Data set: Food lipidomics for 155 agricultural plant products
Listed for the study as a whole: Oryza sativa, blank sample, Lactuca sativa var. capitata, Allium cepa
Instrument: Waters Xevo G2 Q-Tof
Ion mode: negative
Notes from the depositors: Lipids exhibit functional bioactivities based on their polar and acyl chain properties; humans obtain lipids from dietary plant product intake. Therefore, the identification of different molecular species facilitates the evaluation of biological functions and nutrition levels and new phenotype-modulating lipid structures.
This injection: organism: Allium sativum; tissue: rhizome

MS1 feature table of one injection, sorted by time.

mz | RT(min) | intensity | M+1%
191.021 | 8.67 | 1.8e2 | -
144.886 | 8.67 | 2.7e2 | -
134.041 | 8.68 | 1.2e2 | -
318.722 | 8.69 | 1.8e2 | -
199.806 | 8.69 | 3.5e2 | -
243.896 | 8.70 | 2.9e2 | -
696.471 | 8.70 | 2.0e2 | -
142.883 | 8.71 | 1.9e2 | -
255.829 | 8.72 | 1.7e2 | -
110.040 | 8.72 | 1.6e2 | -
162.842 | 8.73 | 2.1e2 | -
123.056 | 8.73 | 2.1e2 | -
107.027 | 8.73 | 1.7e2 | -
130.040 | 8.73 | 2.4e2 | -
428.617 | 8.73 | 1.2e2 | -
696.458 | 8.74 | 1.6e2 | -
133.044 | 8.74 | 1.8e2 | -
180.863 | 8.74 | 1.4e2 | -
142.886 | 8.75 | 2.5e2 | -
324.711 | 8.75 | 3.0e2 | -
146.966 | 8.75 | 3.0e2 | -
320.718 | 8.75 | 2.6e2 | -
257.816 | 8.75 | 2.2e2 | -
255.823 | 8.76 | 1.9e2 | -
315.201 | 8.77 | 2.1e2 | -
121.042 | 8.77 | 1.6e2 | -
124.051 | 8.77 | 1.8e2 | -
181.940 | 8.77 | 1.3e2 | -
134.037 | 8.78 | 2.7e2 | -
123.056 | 8.78 | 1.7e2 | -
318.719 | 8.78 | 1.2e2 | -
144.879 | 8.79 | 2.1e2 | -
300.203 | 8.79 | 1.1e2 | -
148.054 | 8.79 | 2.0e2 | -
112.984 | 8.79 | 1.3e2 | -
100.937 | 8.81 | 4.7e2 | -
142.885 | 8.81 | 2.4e2 | -
144.882 | 8.81 | 4.9e2 | -
672.477 | 8.81 | 3.0e2 | -
106.039 | 8.81 | 2.9e2 | -
324.716 | 8.82 | 1.8e2 | -
671.462 | 8.82 | 3.9e2 | -
162.893 | 8.82 | 2.5e2 | -
195.811 | 8.83 | 3.6e2 | -
187.865 | 8.83 | 1.2e2 | -
344.188 | 8.83 | 1.1e2 | -
695.464 | 8.84 | 4.5e2 | -
142.882 | 8.84 | 2.2e2 | -
124.049 | 8.84 | 1.5e2 | -
182.837 | 8.84 | 3.1e2 | -
137.013 | 8.85 | 2.5e2 | -
324.712 | 8.85 | 1.2e2 | -
137.028 | 8.85 | 1.2e2 | -
158.978 | 8.85 | 4.8e2 | -
219.845 | 8.86 | 3.2e2 | -
318.719 | 8.86 | 2.4e2 | -
181.935 | 8.86 | 1.1e2 | -
199.806 | 8.86 | 3.9e2 | -
485.279 | 8.87 | 2.2e2 | -
106.041 | 8.87 | 1.1e2 | -
322.720 | 8.87 | 2.7e2 | -
120.057 | 8.88 | 1.7e2 | -
169.879 | 8.88 | 9.9e1 | -
243.896 | 8.89 | 2.7e2 | -
144.888 | 8.89 | 1.4e2 | -
142.887 | 8.89 | 2.6e2 | -
187.940 | 8.89 | 2.0e2 | -
320.712 | 8.90 | 2.5e2 | -
160.841 | 8.90 | 1.4e2 | -
123.059 | 8.91 | 1.5e2 | -
243.903 | 8.92 | 2.4e2 | -
191.857 | 8.92 | 1.0e2 | -
142.881 | 8.94 | 3.0e2 | -
231.944 | 8.94 | 1.4e2 | -
430.627 | 8.94 | 1.4e2 | -
485.271 | 8.94 | 1.3e2 | -
197.809 | 8.94 | 4.1e2 | -
159.897 | 8.94 | 1.0e2 | -
671.464 | 8.95 | 4.1e2 | -
139.007 | 8.95 | 3.9e2 | -
221.844 | 8.95 | 2.9e2 | -
322.715 | 8.95 | 4.6e2 | -
319.228 | 8.95 | 2.2e2 | -
101.935 | 8.96 | 1.2e2 | -
100.932 | 8.96 | 5.0e2 | -
485.286 | 8.96 | 2.3e2 | -
219.846 | 8.97 | 3.8e2 | -
197.812 | 8.97 | 2.8e2 | -
195.811 | 8.97 | 2.7e2 | -
187.938 | 8.97 | 2.2e2 | -
106.039 | 8.97 | 1.8e2 | -
135.057 | 8.98 | 1.7e2 | -
255.823 | 8.99 | 2.4e2 | -
119.948 | 8.99 | 1.0e2 | -
148.054 | 8.99 | 3.1e2 | -
243.898 | 8.99 | 1.8e2 | -
162.841 | 8.99 | 1.3e2 | -
142.882 | 9.00 | 3.4e2 | -
231.936 | 9.00 | 2.6e2 | -
697.489 | 9.01 | 1.5e2 | -
